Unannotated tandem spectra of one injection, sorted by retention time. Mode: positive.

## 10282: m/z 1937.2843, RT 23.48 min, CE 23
962.4985 : 100%
616.3759 : 85%
550.8254 : 97%
252.3867 : 98%
156.5898 : 96%

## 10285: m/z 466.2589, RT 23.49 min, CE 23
269.8116 : 35%
228.9604 : 100%
225.9735 : 32%
224.2204 : 33%
220.1075 : 37%
192.9243 : 32%
103.8700 : 37%
64.0926 : 33%

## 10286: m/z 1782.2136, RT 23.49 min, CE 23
1326.6390 : 31%
1097.3872 : 27%
457.0438 : 31%
362.9716 : 25%
277.4967 : 27%
228.9622 : 100%
228.5337 : 24%
228.5176 : 27%

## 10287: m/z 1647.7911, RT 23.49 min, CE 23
1414.2603 : 62%
948.4173 : 50%
653.2696 : 51%
551.8188 : 55%
496.5634 : 55%
305.6581 : 52%
287.6273 : 53%
228.9630 : 61%
225.8166 : 48%
202.0893 : 100%
153.0230 : 49%

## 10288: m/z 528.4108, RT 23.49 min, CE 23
522.4053 : 21%
436.0831 : 19%
314.0645 : 19%
202.0774 : 100%

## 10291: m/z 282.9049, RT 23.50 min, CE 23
268.9193 : 21%
249.2417 : 19%
237.9194 : 19%
228.1743 : 22%
202.0775 : 100%
193.9157 : 18%
158.1376 : 17%
139.9634 : 18%
124.0024 : 18%
107.0938 : 17%
103.9929 : 19%
99.1266 : 19%
88.9782 : 17%

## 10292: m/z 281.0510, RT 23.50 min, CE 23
281.0515 : 54%
256.8903 : 15%
228.9678 : 19%
202.0782 : 100%
66.9480 : 18%

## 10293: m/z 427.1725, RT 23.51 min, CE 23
427.1742 : 90%
403.8919 : 18%
384.4362 : 15%
301.9133 : 14%
273.9347 : 14%
234.2306 : 14%
216.2643 : 16%
206.9789 : 15%
202.0777 : 100%
188.0367 : 15%
76.8842 : 15%
75.0295 : 16%

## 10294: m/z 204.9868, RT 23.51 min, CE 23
204.9869 : 100%
202.0776 : 80%
143.1253 : 12%
115.0828 : 12%
84.9595 : 13%
69.9847 : 11%
61.9957 : 12%

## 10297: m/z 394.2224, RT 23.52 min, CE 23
366.1263 : 15%
347.0223 : 17%
286.9306 : 14%
228.9643 : 31%
202.0776 : 100%
171.8005 : 14%
67.9317 : 14%
60.0108 : 15%
51.0405 : 15%

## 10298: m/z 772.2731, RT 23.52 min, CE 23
391.8177 : 17%
251.9883 : 16%
245.8354 : 14%
228.9736 : 45%
228.9581 : 38%
202.0779 : 100%
176.0055 : 16%
165.0378 : 15%
134.9621 : 16%
88.9783 : 18%

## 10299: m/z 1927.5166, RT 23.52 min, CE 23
1784.9208 : 26%
1420.8870 : 23%
901.6837 : 23%
745.2122 : 21%
489.0522 : 23%
480.5174 : 23%
254.6713 : 25%
203.0817 : 33%
202.0777 : 100%

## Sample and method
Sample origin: Homo sapiens
Mass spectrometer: Thermo Orbitrap Exploris 240
Preparation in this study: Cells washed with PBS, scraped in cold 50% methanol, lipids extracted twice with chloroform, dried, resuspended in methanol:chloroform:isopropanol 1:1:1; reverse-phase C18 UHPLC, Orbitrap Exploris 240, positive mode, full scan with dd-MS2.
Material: cultured fibroblast cells
Time: 72 hours post infection
Strain: HFF-hTERT fibroblasts
Treatment: HCMV infection (TB40/E-GFP)
Title: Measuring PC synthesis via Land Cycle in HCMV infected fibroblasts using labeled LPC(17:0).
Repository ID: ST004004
